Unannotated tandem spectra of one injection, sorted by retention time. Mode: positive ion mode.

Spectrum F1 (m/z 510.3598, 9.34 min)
1. 142.0256;100%
2. 147.1160;7%
3. 338.3434;15%
4. 341.2994;10%
5. 355.2163;7%
6. 369.3404;70%
7. 370.3362;11%
8. 492.3406;17%
9. 493.3577;12%
10. 510.3530;71%

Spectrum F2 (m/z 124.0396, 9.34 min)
1. 78.0322;5%
2. 124.0397;100%

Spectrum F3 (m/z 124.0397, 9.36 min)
1. 78.0354;5%
2. 124.0390;100%

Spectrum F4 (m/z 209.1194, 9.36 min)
1. 84.0466;10%
2. 95.0883;13%
3. 107.0854;15%
4. 109.0926;10%
5. 112.9941;11%
6. 133.0645;10%
7. 163.0955;11%
8. 196.9704;10%
9. 203.0571;12%
10. 209.1196;100%

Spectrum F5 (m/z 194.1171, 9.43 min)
1. 120.0825;5%
2. 135.0441;10%
3. 148.9975;5%
4. 153.0612;7%
5. 165.1641;5%
6. 166.1633;5%
7. 167.0227;12%
8. 191.1200;7%
9. 194.1159;100%

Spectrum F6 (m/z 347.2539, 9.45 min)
1. 112.0296;15%
2. 223.0503;48%
3. 295.1944;19%
4. 313.2111;15%
5. 313.2753;13%
6. 314.1805;11%
7. 327.2570;12%
8. 331.2185;50%
9. 331.2826;22%
10. 347.2543;100%

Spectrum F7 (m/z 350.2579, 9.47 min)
1. 83.0880;6%
2. 109.1036;6%
3. 112.0299;24%
4. 131.0023;10%
5. 223.0492;16%
6. 231.1426;17%
7. 313.2011;8%
8. 313.2718;11%
9. 331.2126;22%
10. 350.2590;100%

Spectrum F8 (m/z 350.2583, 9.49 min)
1. 112.0296;38%
2. 121.0343;11%
3. 131.0024;12%
4. 223.0502;13%
5. 231.1421;20%
6. 239.2349;18%
7. 313.1996;8%
8. 313.2719;19%
9. 331.2153;19%
10. 350.2579;100%

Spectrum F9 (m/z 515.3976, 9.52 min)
1. 112.0290;12%
2. 131.0030;5%
3. 223.0451;8%
4. 231.1432;16%
5. 331.2146;9%
6. 350.2571;100%
7. 350.7600;38%
8. 351.2625;6%
9. 515.3952;17%

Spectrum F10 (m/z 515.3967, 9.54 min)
1. 112.0302;18%
2. 142.0252;5%
3. 223.0468;10%
4. 231.1442;25%
5. 313.2026;9%
6. 331.2120;7%
7. 350.2582;100%
8. 350.7602;34%
9. 351.2611;7%
10. 515.3997;14%

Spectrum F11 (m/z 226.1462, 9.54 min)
1. 131.0021;35%
2. 149.0134;49%
3. 165.1059;11%
4. 166.1664;11%
5. 167.0225;67%
6. 171.0107;12%
7. 203.1317;64%
8. 203.8508;13%
9. 212.1335;100%
10. 213.1433;13%

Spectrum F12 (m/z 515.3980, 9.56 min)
1. 112.0277;14%
2. 142.0260;6%
3. 223.0511;12%
4. 231.1437;26%
5. 331.2140;9%
6. 332.2192;5%
7. 350.2581;100%
8. 350.7585;45%
9. 351.2633;11%
10. 475.3179;21%

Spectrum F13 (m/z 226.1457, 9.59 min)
1. 90.9800;8%
2. 92.0932;10%
3. 125.1318;11%
4. 131.0021;36%
5. 149.0112;65%
6. 151.0084;10%
7. 167.0238;23%
8. 203.1323;68%
9. 204.1291;11%
10. 212.1328;100%

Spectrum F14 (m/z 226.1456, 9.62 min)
1. 85.1045;13%
2. 131.0000;22%
3. 149.0140;45%
4. 167.0231;30%
5. 184.0268;8%
6. 194.1238;30%
7. 203.1277;73%
8. 212.1342;100%
9. 213.1397;9%
10. 214.1330;9%

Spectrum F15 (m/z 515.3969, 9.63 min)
1. 223.0485;5%
2. 231.1435;19%
3. 295.1914;4%
4. 313.2042;5%
5. 331.2139;12%
6. 350.2572;100%
7. 350.7585;33%
8. 351.2595;7%
9. 387.2375;8%
10. 515.3981;20%

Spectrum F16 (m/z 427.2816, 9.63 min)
1. 81.0704;8%
2. 166.0846;6%
3. 189.9424;10%
4. 209.9860;9%
5. 282.2673;7%
6. 313.2697;8%
7. 391.2487;12%
8. 425.2640;8%
9. 425.3165;17%
10. 427.2853;100%

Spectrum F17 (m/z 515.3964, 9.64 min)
1. 131.0011;9%
2. 223.0485;10%
3. 231.1433;18%
4. 313.2045;10%
5. 331.2147;19%
6. 350.2577;100%
7. 350.7585;38%
8. 351.2604;7%
9. 387.2422;9%
10. 515.3972;26%

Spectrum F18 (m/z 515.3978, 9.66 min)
1. 131.0029;6%
2. 223.0483;8%
3. 231.1447;17%
4. 313.2044;7%
5. 331.2161;13%
6. 350.2578;100%
7. 350.7606;37%
8. 351.2578;6%
9. 387.2438;7%
10. 515.3998;14%

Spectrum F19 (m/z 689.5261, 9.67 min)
1. 239.2362;30%
2. 313.2708;26%
3. 353.2653;47%
4. 354.2697;97%
5. 355.2726;100%
6. 356.2719;39%
7. 359.2451;62%
8. 363.2648;25%
9. 524.3796;34%
10. 524.8865;24%

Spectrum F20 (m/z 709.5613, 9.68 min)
1. 353.2654;100%
2. 354.2682;22%
3. 375.2691;5%
4. 377.2658;6%
5. 379.2819;100%
6. 380.2853;24%
7. 381.2859;6%

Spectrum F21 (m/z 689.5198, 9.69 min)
1. 313.2723;36%
2. 350.2574;54%
3. 353.2650;44%
4. 354.2693;100%
5. 355.2705;98%
6. 359.2431;48%
7. 363.2645;47%
8. 524.3821;50%
9. 528.4018;69%
10. 528.9027;44%

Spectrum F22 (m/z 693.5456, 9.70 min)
1. 223.0503;24%
2. 231.1453;24%
3. 350.2564;72%
4. 350.7617;24%
5. 363.2642;96%
6. 363.7669;46%
7. 515.3994;29%
8. 515.9000;23%
9. 528.4037;100%
10. 528.9057;59%

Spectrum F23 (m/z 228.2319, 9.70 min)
1. 84.0761;8%
2. 111.1217;12%
3. 131.0009;6%
4. 133.0024;11%
5. 151.0043;6%
6. 167.0221;5%
7. 170.0600;6%
8. 186.1326;11%
9. 206.1315;7%
10. 228.2304;100%

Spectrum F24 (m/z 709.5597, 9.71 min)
1. 353.2659;100%
2. 354.2690;19%
3. 363.2668;7%
4. 379.2813;90%
5. 380.2852;20%
6. 528.4045;4%
7. 528.9075;4%
8. 541.4122;6%
9. 541.9153;5%

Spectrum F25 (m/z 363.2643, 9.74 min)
1. 85.0661;4%
2. 121.0307;5%
3. 130.9966;6%
4. 149.0131;4%
5. 223.0491;17%
6. 231.1425;11%
7. 331.2113;4%
8. 339.2159;8%
9. 340.2185;4%
10. 363.2659;100%

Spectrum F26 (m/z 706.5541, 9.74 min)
1. 184.0734;7%
2. 353.2654;100%
3. 354.2683;16%
4. 363.2646;11%
5. 363.7663;6%
6. 379.2815;80%
7. 380.2837;14%
8. 528.4073;8%
9. 541.4124;7%
10. 541.9149;5%

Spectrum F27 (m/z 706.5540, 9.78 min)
1. 184.0729;6%
2. 353.2657;100%
3. 354.2689;17%
4. 363.2675;8%
5. 363.7677;5%
6. 379.2815;82%
7. 380.2843;15%

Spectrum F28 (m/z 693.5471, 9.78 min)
1. 231.1392;38%
2. 350.2561;76%
3. 350.7591;41%
4. 361.1700;47%
5. 363.2647;91%
6. 363.7677;57%
7. 515.4005;25%
8. 528.4013;100%
9. 528.9081;43%
10. 529.4059;31%

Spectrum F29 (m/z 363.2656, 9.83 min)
1. 122.0291;6%
2. 135.1195;8%
3. 149.0171;7%
4. 185.0548;6%
5. 223.0452;11%
6. 321.2062;6%
7. 337.2006;10%
8. 357.2274;11%
9. 361.1573;11%
10. 363.2638;100%

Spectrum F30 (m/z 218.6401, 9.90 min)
1. 83.0886;22%
2. 131.0020;57%
3. 135.1135;13%
4. 149.0078;44%
5. 149.1339;18%
6. 167.0246;45%
7. 198.1336;14%
8. 207.1334;100%
9. 208.1369;22%
10. 217.1053;74%

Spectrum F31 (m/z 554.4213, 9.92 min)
1. 244.1502;19%
2. 339.2210;25%
3. 340.2278;8%
4. 357.2291;7%
5. 376.2733;100%
6. 376.7769;36%
7. 377.2864;5%
8. 554.4186;20%

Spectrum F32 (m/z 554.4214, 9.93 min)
1. 131.0020;4%
2. 244.1509;14%
3. 253.1526;6%
4. 339.2216;16%
5. 340.2215;6%
6. 357.2253;6%
7. 376.2728;100%
8. 376.7763;34%
9. 377.2760;15%
10. 554.4219;13%

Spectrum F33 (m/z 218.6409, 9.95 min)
1. 131.0028;20%
2. 135.1148;9%
3. 140.0130;10%
4. 149.0125;23%
5. 151.0127;9%
6. 167.0214;35%
7. 207.1304;100%
8. 216.1303;11%
9. 217.0495;8%
10. 217.1039;27%

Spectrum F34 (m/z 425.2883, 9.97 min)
1. 75.0454;1%
2. 85.1026;1%
3. 120.0797;10%
4. 155.0090;3%
5. 166.0588;1%
6. 166.0865;12%
7. 249.1510;1%
8. 325.3110;1%
9. 327.3253;1%
10. 425.2875;100%

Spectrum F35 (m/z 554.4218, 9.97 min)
1. 244.1495;16%
2. 321.2139;5%
3. 322.2047;5%
4. 339.2175;30%
5. 357.2323;13%
6. 376.2730;100%
7. 376.7732;67%
8. 377.2743;11%
9. 551.3287;7%
10. 554.4150;18%

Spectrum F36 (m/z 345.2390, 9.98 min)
1. 83.0869;6%
2. 99.1163;4%
3. 140.0178;5%
4. 163.0759;8%
5. 235.2353;4%
6. 253.2554;10%
7. 263.2319;12%
8. 326.2711;6%
9. 327.2830;5%
10. 345.2373;100%

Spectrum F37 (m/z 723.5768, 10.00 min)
1. 367.2804;26%
2. 376.2740;4%
3. 376.7728;5%
4. 379.2819;100%
5. 380.2841;24%

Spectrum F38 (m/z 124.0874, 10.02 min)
1. 80.0513;7%
2. 124.0861;100%

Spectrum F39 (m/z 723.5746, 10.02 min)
1. 367.2789;20%
2. 379.2808;100%
3. 380.2830;28%

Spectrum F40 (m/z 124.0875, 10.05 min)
1. 78.0337;3%
2. 106.0747;4%
3. 124.0877;100%

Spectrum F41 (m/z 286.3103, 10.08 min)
1. 118.9517;5%
2. 119.0853;9%
3. 141.1604;10%
4. 148.1232;6%
5. 225.0100;7%
6. 228.0915;6%
7. 244.2634;8%
8. 268.2641;7%
9. 284.2916;6%
10. 286.3083;100%

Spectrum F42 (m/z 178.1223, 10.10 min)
1. 119.0471;5%
2. 153.9370;9%
3. 178.1247;100%

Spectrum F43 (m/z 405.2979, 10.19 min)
1. 120.0826;12%
2. 166.9862;12%
3. 171.1386;29%
4. 179.0697;15%
5. 265.0789;13%
6. 319.1897;12%
7. 345.2028;13%
8. 364.1908;12%
9. 368.2767;13%
10. 405.2953;100%

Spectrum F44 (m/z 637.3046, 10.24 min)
1. 147.1158;11%
2. 337.0217;40%
3. 338.0377;5%
4. 393.0835;21%
5. 469.1140;6%
6. 525.1860;12%
7. 526.1852;12%
8. 581.2445;63%
9. 582.2398;16%
10. 637.3081;100%

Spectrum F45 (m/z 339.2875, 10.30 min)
1. 85.1080;7%
2. 125.0891;5%
3. 141.0194;4%
4. 185.0481;5%
5. 239.2359;5%
6. 249.1802;5%
7. 279.2463;7%
8. 313.2019;4%
9. 337.2665;15%
10. 339.2863;100%

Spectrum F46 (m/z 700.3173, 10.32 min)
1. 184.0735;10%
2. 637.2976;4%
3. 659.2888;100%
4. 660.2911;32%
5. 661.2900;6%

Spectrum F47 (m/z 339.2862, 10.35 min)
1. 123.1240;4%
2. 196.1365;3%
3. 213.0889;4%
4. 223.1059;3%
5. 303.2414;5%
6. 325.2716;4%
7. 331.2408;6%
8. 337.1656;4%
9. 337.2751;24%
10. 339.2878;100%

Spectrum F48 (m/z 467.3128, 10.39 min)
1. 127.0138;15%
2. 155.0099;21%
3. 183.0404;84%
4. 201.0529;14%
5. 341.3060;100%
6. 342.2789;6%
7. 342.3095;27%
8. 449.3055;18%
9. 450.3034;9%
10. 465.2332;8%

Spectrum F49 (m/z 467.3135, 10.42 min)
1. 143.0036;6%
2. 155.0107;14%
3. 183.0412;74%
4. 201.0535;27%
5. 267.2745;8%
6. 341.2118;8%
7. 341.3036;100%
8. 342.3066;24%
9. 449.2970;58%
10. 465.2411;18%

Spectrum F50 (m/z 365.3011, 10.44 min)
1. 126.1277;4%
2. 156.0774;5%
3. 158.9657;6%
4. 263.1161;4%
5. 318.8734;6%
6. 324.2896;4%
7. 363.1691;5%
8. 363.2336;4%
9. 363.2854;28%
10. 365.2991;100%

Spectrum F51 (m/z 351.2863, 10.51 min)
1. 123.1175;2%
2. 285.6906;3%
3. 316.1018;3%
4. 349.2127;3%
5. 349.2678;54%
6. 351.2850;100%

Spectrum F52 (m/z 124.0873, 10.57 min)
1. 78.0344;5%
2. 124.0864;100%

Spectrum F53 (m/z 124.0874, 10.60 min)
1. 78.0350;6%
2. 83.0626;5%
3. 84.0574;5%
4. 107.0590;3%
5. 116.9714;4%
6. 124.0888;100%

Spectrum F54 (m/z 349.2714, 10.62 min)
1. 83.0831;1%
2. 130.1102;2%
3. 160.1202;1%
4. 198.0689;1%
5. 329.2798;1%
6. 331.1863;2%
7. 333.2863;1%
8. 347.1649;2%
9. 347.2513;3%
10. 349.2713;100%

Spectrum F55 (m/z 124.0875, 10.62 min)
1. 106.0575;5%
2. 124.0876;100%

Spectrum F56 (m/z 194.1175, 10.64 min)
1. 111.0585;5%
2. 125.0791;6%
3. 133.0853;5%
4. 134.0333;5%
5. 135.0428;39%
6. 137.9700;7%
7. 175.0945;10%
8. 194.1156;100%

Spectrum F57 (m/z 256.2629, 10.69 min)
1. 85.0973;9%
2. 139.9626;13%
3. 162.9930;8%
4. 163.1929;10%
5. 174.1175;12%
6. 192.0307;8%
7. 212.1072;8%
8. 214.9454;10%
9. 239.1517;9%
10. 256.2614;100%

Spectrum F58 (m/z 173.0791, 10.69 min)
1. 114.0532;6%
2. 130.0617;11%
3. 131.0656;9%
4. 132.1037;8%
5. 136.1208;7%
6. 173.0775;100%

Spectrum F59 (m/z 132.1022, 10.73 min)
1. 86.0982;98%
2. 87.0989;5%
3. 132.1018;100%

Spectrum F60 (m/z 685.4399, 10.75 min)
1. 89.0642;5%
2. 121.1061;7%
3. 355.2664;5%
4. 376.2846;5%
5. 430.7293;6%
6. 431.2430;6%
7. 647.4216;6%
8. 682.5291;6%
9. 683.4742;8%
10. 685.4382;100%

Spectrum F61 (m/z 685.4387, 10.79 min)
1. 366.2043;4%
2. 444.3576;5%
3. 454.2332;4%
4. 506.9400;4%
5. 668.4107;5%
6. 682.4042;4%
7. 682.4453;4%
8. 683.4240;8%
9. 683.5553;6%
10. 685.4341;100%

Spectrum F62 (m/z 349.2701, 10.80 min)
1. 161.1304;3%
2. 207.1553;4%
3. 219.0723;3%
4. 269.1079;4%
5. 282.1505;4%
6. 333.0013;4%
7. 333.2812;3%
8. 347.1740;5%
9. 347.3363;5%
10. 349.2688;100%

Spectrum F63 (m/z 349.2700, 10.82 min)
1. 233.0250;7%
2. 297.1791;5%
3. 307.1963;8%
4. 309.2021;7%
5. 333.2702;5%
6. 336.7388;10%
7. 345.2349;8%
8. 347.2615;4%
9. 349.2721;100%

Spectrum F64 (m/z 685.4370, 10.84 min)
1. 167.0329;4%
2. 306.2161;4%
3. 465.1659;4%
4. 524.0163;4%
5. 533.2784;4%
6. 612.3519;4%
7. 616.6775;5%
8. 678.7808;4%
9. 683.5548;8%
10. 685.4331;100%

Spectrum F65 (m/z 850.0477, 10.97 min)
1. 292.2933;16%
2. 370.9725;17%
3. 385.2827;16%
4. 542.2446;21%
5. 675.9738;25%
6. 782.5581;19%
7. 808.0043;100%
8. 809.0369;21%
9. 846.4890;42%
10. 850.0421;44%

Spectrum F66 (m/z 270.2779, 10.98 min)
1. 93.0704;7%
2. 134.0178;7%
3. 159.1108;6%
4. 169.0468;7%
5. 190.0028;5%
6. 211.1292;7%
7. 229.1499;6%
8. 231.1285;6%
9. 254.2147;7%
10. 270.2759;100%

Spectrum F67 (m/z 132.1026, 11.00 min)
1. 86.0980;99%
2. 87.1004;8%
3. 106.0152;8%
4. 109.0168;5%
5. 115.9660;9%
6. 132.1020;100%

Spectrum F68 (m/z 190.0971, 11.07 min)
1. 133.1038;19%
2. 143.0670;15%
3. 143.1140;8%
4. 160.0871;20%
5. 173.0784;7%
6. 190.0993;100%

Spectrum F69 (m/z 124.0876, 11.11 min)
1. 78.0356;2%
2. 94.0944;3%
3. 115.9635;3%
4. 124.0879;100%

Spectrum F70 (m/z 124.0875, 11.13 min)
1. 115.9707;4%
2. 124.0872;100%

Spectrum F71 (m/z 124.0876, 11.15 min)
1. 81.0703;3%
2. 122.0254;8%
3. 124.0874;100%

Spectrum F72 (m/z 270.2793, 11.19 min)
1. 108.0783;7%
2. 125.1362;5%
3. 152.0592;8%
4. 159.0136;8%
5. 210.9883;5%
6. 243.1452;8%
7. 270.2774;100%

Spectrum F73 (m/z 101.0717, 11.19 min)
1. 98.0076;11%
2. 101.0728;100%

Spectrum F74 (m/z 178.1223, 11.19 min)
1. 83.0607;7%
2. 91.0590;10%
3. 104.9930;7%
4. 119.0452;27%
5. 138.0636;5%
6. 152.0914;5%
7. 171.9483;5%
8. 178.1248;100%

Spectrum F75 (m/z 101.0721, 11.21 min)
1. 80.9970;17%
2. 89.0052;11%
3. 98.0087;90%
4. 99.0087;14%
5. 101.0708;100%

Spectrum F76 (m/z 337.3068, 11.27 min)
1. 95.0853;5%
2. 135.1224;5%
3. 159.0103;4%
4. 239.1457;5%
5. 278.1310;7%
6. 279.2404;5%
7. 298.2988;7%
8. 335.2220;13%
9. 335.2883;4%
10. 337.3065;100%

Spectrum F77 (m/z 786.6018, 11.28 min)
1. 146.9818;4%
2. 184.0733;100%
3. 185.0766;4%
4. 782.5689;11%
5. 783.5728;12%
6. 784.5806;6%
7. 786.6022;55%

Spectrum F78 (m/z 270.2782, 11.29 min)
1. 135.0405;10%
2. 177.1170;13%
3. 185.0923;10%
4. 189.1181;8%
5. 190.0335;5%
6. 197.0308;5%
7. 198.1091;9%
8. 234.1528;4%
9. 254.1376;5%
10. 270.2775;100%

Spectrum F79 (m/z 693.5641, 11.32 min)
1. 353.2780;5%
2. 357.1223;3%
3. 367.3107;3%
4. 368.3272;2%
5. 618.3790;3%
6. 657.5156;3%
7. 690.5776;7%
8. 691.4772;10%
9. 691.5967;4%
10. 693.5647;100%

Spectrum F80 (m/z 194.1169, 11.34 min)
1. 120.0841;16%
2. 135.0439;25%
3. 136.0495;7%
4. 151.1040;10%
5. 153.0871;8%
6. 194.1152;100%

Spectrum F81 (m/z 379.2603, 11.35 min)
1. 338.3075;6%
2. 355.9859;8%
3. 357.1998;7%
4. 358.2842;9%
5. 361.1806;7%
6. 377.2290;7%
7. 377.2688;19%
8. 377.2968;39%
9. 377.3586;6%
10. 379.2574;100%

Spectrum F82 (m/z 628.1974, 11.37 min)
1. 223.0640;67%
2. 225.0415;48%
3. 281.0487;31%
4. 285.0106;25%
5. 299.0591;58%
6. 355.0713;100%
7. 359.0253;26%
8. 371.1005;95%
9. 372.1010;55%
10. 445.1201;32%

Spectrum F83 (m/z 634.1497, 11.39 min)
1. 223.0641;11%
2. 224.0653;14%
3. 225.0623;12%
4. 330.2576;13%
5. 355.0686;11%
6. 356.0778;10%
7. 357.0715;13%
8. 373.0951;18%
9. 631.4341;11%
10. 634.1575;100%

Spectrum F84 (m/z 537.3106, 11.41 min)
1. 186.0191;2%
2. 218.1480;2%
3. 264.2411;2%
4. 266.1860;2%
5. 282.2781;5%
6. 296.8731;3%
7. 300.2925;2%
8. 331.2607;2%
9. 531.6230;2%
10. 537.3103;100%

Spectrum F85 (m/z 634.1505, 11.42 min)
1. 225.0584;9%
2. 299.0659;9%
3. 302.0553;13%
4. 333.2953;10%
5. 373.0992;21%
6. 374.1013;11%
7. 631.4630;16%
8. 631.5630;15%
9. 632.5049;14%
10. 634.1457;100%

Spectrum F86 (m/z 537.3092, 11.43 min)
1. 147.1228;3%
2. 198.0688;3%
3. 239.1331;3%
4. 261.1472;2%
5. 282.2785;3%
6. 290.8713;3%
7. 330.1375;2%
8. 535.3813;4%
9. 535.4756;2%
10. 537.3105;100%

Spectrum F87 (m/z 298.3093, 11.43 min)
1. 135.1167;14%
2. 167.8577;10%
3. 181.0891;12%
4. 208.0359;10%
5. 256.2559;9%
6. 280.2312;16%
7. 284.0372;9%
8. 288.3167;19%
9. 296.2935;11%
10. 298.3058;100%

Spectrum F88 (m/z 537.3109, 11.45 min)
1. 135.1062;4%
2. 179.1451;5%
3. 233.0888;4%
4. 234.0919;6%
5. 343.1957;5%
6. 493.6815;4%
7. 518.3163;6%
8. 535.3843;6%
9. 535.5359;5%
10. 537.3132;100%

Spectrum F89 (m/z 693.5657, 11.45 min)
1. 104.0750;6%
2. 269.2253;4%
3. 367.3217;4%
4. 435.3329;5%
5. 551.5300;5%
6. 620.0505;5%
7. 691.4382;8%
8. 691.5061;9%
9. 691.5691;4%
10. 693.5643;100%

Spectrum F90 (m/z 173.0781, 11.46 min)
1. 130.0608;7%
2. 130.0745;12%
3. 130.9310;5%
4. 154.9634;13%
5. 167.9723;8%
6. 169.9582;10%
7. 173.0767;100%

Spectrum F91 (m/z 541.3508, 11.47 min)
1. 184.0307;6%
2. 233.0853;5%
3. 234.0885;14%
4. 235.0943;12%
5. 300.2908;5%
6. 538.3145;18%
7. 539.3254;13%
8. 539.3717;6%
9. 539.4335;5%
10. 541.3547;100%

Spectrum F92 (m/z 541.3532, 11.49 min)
1. 204.1022;3%
2. 234.0844;5%
3. 235.0965;6%
4. 282.2701;6%
5. 395.3194;4%
6. 425.3146;4%
7. 515.2438;3%
8. 538.3138;13%
9. 539.3142;12%
10. 541.3515;100%

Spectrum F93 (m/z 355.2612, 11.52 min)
1. 85.1029;10%
2. 127.1533;8%
3. 197.1046;10%
4. 231.0935;9%
5. 251.0786;8%
6. 282.2715;9%
7. 313.2779;11%
8. 326.9124;9%
9. 331.3034;25%
10. 355.2573;100%

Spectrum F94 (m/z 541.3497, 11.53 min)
1. 131.0739;7%
2. 175.0671;7%
3. 233.0776;8%
4. 234.0840;35%
5. 235.0905;9%
6. 236.0950;6%
7. 323.2846;5%
8. 337.1792;6%
9. 538.3120;8%
10. 541.3513;100%

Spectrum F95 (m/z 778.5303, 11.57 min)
1. 126.0229;34%
2. 159.1187;7%
3. 184.0731;100%
4. 185.0763;8%
5. 337.2599;9%
6. 462.2730;26%
7. 463.2702;7%
8. 480.2790;87%
9. 481.2836;29%
10. 498.2864;12%

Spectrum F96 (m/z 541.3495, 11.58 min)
1. 234.0876;32%
2. 235.0915;19%
3. 300.2921;7%
4. 420.2708;8%
5. 522.3304;7%
6. 538.3062;14%
7. 538.5335;7%
8. 539.3310;11%
9. 539.4334;7%
10. 541.3511;100%

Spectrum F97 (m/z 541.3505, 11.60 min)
1. 202.0283;5%
2. 233.0865;5%
3. 234.0876;17%
4. 235.0921;10%
5. 282.2780;9%
6. 466.3307;7%
7. 504.3445;6%
8. 538.3974;6%
9. 539.2746;6%
10. 541.3530;100%

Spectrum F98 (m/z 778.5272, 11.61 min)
1. 126.0220;36%
2. 184.0739;100%
3. 185.0776;11%
4. 319.2409;14%
5. 337.2536;17%
6. 462.2672;20%
7. 463.2821;12%
8. 480.2780;83%
9. 481.2823;33%
10. 599.4973;11%

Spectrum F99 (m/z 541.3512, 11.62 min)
1. 139.1446;11%
2. 234.0834;45%
3. 282.2762;16%
4. 304.9487;10%
5. 330.2436;10%
6. 395.2736;10%
7. 492.5502;17%
8. 539.3599;13%
9. 539.4312;11%
10. 541.3512;100%

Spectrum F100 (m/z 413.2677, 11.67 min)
1. 165.0246;11%
2. 184.1459;18%
3. 189.0152;13%
4. 195.0768;12%
5. 198.0174;11%
6. 337.0242;12%
7. 337.2068;13%
8. 338.1989;11%
9. 411.3087;14%
10. 413.2638;100%

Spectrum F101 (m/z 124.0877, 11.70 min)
1. 97.0308;4%
2. 108.0647;3%
3. 124.0875;100%

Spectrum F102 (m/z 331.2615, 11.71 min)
1. 109.1016;7%
2. 127.0818;9%
3. 158.1113;8%
4. 165.1110;7%
5. 222.8813;9%
6. 239.8967;5%
7. 249.1217;6%
8. 275.2756;9%
9. 329.1945;10%
10. 331.2606;100%

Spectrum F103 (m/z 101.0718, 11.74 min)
1. 82.0618;7%
2. 89.0047;8%
3. 98.0107;10%
4. 101.0714;100%

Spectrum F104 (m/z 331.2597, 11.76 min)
1. 125.1341;8%
2. 189.1149;8%
3. 201.0391;12%
4. 212.8920;12%
5. 236.8911;14%
6. 247.8805;11%
7. 283.1729;16%
8. 287.2336;11%
9. 329.1924;13%
10. 331.2586;100%

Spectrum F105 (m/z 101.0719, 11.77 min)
1. 100.0766;15%
2. 100.5127;13%
3. 101.0724;100%
4. 101.4185;4%

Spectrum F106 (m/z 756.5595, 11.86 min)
1. 125.0013;4%
2. 184.0730;100%
3. 185.0758;4%
4. 756.5590;31%

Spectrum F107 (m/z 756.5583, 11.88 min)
1. 184.0723;100%
2. 756.5557;22%

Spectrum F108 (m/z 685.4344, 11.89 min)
1. 98.0398;3%
2. 184.0747;14%
3. 186.0785;2%
4. 204.0888;3%
5. 573.5381;2%
6. 662.2491;2%
7. 664.6356;2%
8. 682.4805;3%
9. 683.5317;8%
10. 685.4369;100%

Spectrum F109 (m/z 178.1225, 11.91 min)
1. 91.0519;6%
2. 96.8975;6%
3. 104.0538;6%
4. 111.0964;9%
5. 119.0513;17%
6. 121.0674;7%
7. 138.1164;8%
8. 155.9800;7%
9. 178.1209;100%

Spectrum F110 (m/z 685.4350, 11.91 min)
1. 79.0529;2%
2. 124.9996;3%
3. 184.0726;19%
4. 238.1926;3%
5. 247.2428;3%
6. 441.2063;2%
7. 643.2809;4%
8. 644.2847;3%
9. 683.5245;5%
10. 685.4377;100%

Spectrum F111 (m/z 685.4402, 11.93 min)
1. 98.9984;2%
2. 184.0741;11%
3. 313.2748;2%
4. 371.9180;2%
5. 484.7446;2%
6. 553.3415;2%
7. 643.2959;3%
8. 683.5038;2%
9. 683.5476;3%
10. 685.4332;100%

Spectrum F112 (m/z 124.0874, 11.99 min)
1. 123.0912;16%
2. 124.0220;4%
3. 124.0404;27%
4. 124.0879;100%
5. 124.1446;2%

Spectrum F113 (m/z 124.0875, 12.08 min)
1. 78.0331;2%
2. 83.0620;3%
3. 115.9683;3%
4. 124.0877;100%

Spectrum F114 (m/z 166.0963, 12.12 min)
1. 86.0627;8%
2. 120.0796;14%
3. 124.0879;30%
4. 125.0866;14%
5. 148.0771;7%
6. 166.0952;100%

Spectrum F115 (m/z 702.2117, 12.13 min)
1. 223.0637;55%
2. 225.0432;63%
3. 285.0127;42%
4. 299.0596;100%
5. 355.0658;47%
6. 371.0994;83%
7. 372.1022;48%
8. 429.0921;42%
9. 430.0847;42%
10. 445.1194;45%

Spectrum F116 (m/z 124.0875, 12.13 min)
1. 80.0511;1%
2. 84.0454;2%
3. 84.0604;3%
4. 115.9639;4%
5. 124.0871;100%

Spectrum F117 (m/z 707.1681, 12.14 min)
1. 184.0732;11%
2. 297.0804;10%
3. 301.0589;8%
4. 356.0760;7%
5. 371.1053;11%
6. 372.0985;7%
7. 373.1011;17%
8. 431.0865;8%
9. 447.1171;9%
10. 707.1700;100%

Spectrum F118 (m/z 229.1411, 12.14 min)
1. 129.9680;7%
2. 163.9655;9%
3. 186.9816;8%
4. 204.9665;9%
5. 229.1447;100%

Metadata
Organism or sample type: Mus musculus
Acquired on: maXis
Preparation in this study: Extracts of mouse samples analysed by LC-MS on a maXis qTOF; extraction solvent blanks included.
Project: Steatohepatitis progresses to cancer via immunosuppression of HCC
